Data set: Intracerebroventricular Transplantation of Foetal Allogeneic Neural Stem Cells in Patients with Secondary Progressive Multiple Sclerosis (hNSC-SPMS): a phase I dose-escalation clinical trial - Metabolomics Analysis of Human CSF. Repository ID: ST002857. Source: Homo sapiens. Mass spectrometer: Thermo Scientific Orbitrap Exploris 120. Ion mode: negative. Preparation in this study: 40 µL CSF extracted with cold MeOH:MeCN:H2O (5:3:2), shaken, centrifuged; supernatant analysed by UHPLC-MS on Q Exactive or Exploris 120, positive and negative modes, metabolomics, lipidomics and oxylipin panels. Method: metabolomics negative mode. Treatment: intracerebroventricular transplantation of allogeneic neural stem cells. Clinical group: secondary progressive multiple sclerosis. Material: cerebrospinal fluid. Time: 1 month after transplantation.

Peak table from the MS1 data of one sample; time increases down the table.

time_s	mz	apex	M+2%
196	366.2685	2.5e5	-
196	654.1440	8.5e5	-
196	857.0932	6.7e5	96
196	801.1081	3.8e5	-
196	821.1161	2.9e5	-
197	135.0425	9.7e4	-
197	158.9118	7.9e4	-
197	100.9336	6.6e4	-
197	749.1656	1.2e6	14
197	803.1062	7.9e5	58
197	92.0215	6.5e5	-
197	74.9906	3.4e5	-
198	132.8679	1.3e6	-
198	92.0252	6.1e5	-
198	337.2361	1.1e5	-
198	74.9908	1.2e6	-
198	93.0013	5.7e5	-
198	956.1515	5.3e5	73
198	150.0092	5.1e5	-
198	670.1752	4.5e5	-
198	671.1183	3.2e5	-
198	641.1070	2.5e5	-
198	94.9251	2.4e5	-
198	389.0945	1.8e5	-
198	388.0969	1.4e5	-
198	247.0438	1.4e5	-
198	766.1759	9.9e4	-
198	299.0987	4.9e5	-
198	119.9470	3.6e5	-
198	116.9725	2.3e5	-
198	285.0833	2.2e5	-
198	121.9440	2.0e5	-
198	115.0037	1.9e5	-
198	103.0037	1.7e5	-
198	317.0549	1.5e5	-
198	276.0539	1.4e5	-
198	669.1748	5.4e5	-
198	467.2865	4.1e5	-
198	92.9280	4.0e5	-
198	593.3733	2.6e5	-
199	275.0544	1.2e6	-
199	387.0973	8.6e5	-
199	669.1207	7.8e5	-
199	795.1475	7.5e5	87
199	299.0265	5.1e5	-
199	634.0761	5.0e5	-
199	277.0514	4.2e5	-
199	701.5943	3.7e5	-
199	579.0702	3.4e5	-
199	136.8631	3.4e5	-
199	351.2515	2.6e5	-
199	652.1594	2.5e5	-
199	316.0574	2.3e5	-
199	599.5440	2.2e5	-
199	735.1445	2.1e5	-
199	737.1419	1.7e5	-
199	653.4592	1.3e5	-
199	172.9579	8.9e4	-
199	78.9189	5.9e5	-
199	151.0064	3.5e5	-
199	419.1515	2.7e5	-
199	365.1642	2.5e5	-
199	512.3613	2.5e5	-
199	201.9061	1.6e5	-
199	114.9493	1.6e5	-
199	118.0159	1.3e5	-
199	636.0742	9.7e4	-
199	685.1156	4.6e5	32
199	463.0956	4.3e5	-
199	135.8948	2.5e5	-
199	161.9136	2.1e5	-
199	93.0263	1.6e5	-
199	217.8540	1.5e5	-
199	449.0778	1.3e6	-
199	301.0058	9.1e5	-
199	581.1402	7.8e5	40
199	447.0648	5.4e5	-
199	126.9050	4.8e5	-
199	523.0624	4.6e5	-
199	491.0907	3.8e5	-
199	822.1659	1.8e5	-
200	519.1036	4.9e5	-
200	433.0666	3.4e5	-
200	635.0738	2.8e5	-
200	464.0956	2.3e5	-
200	174.8871	1.8e5	-
200	667.1416	1.7e5	-
200	633.0751	7.9e5	-
200	256.8462	1.1e5	-
200	595.1019	1.0e6	38
200	658.0974	3.0e5	-
200	136.8632	2.3e5	-
200	94.9808	1.2e5	-
200	277.1844	1.1e5	-
200	677.4488	7.4e4	-
201	375.2935	5.2e5	-
201	824.1449	4.0e5	51
201	343.1710	1.2e5	-
201	132.9002	8.2e4	-
201	269.2487	3.9e5	-
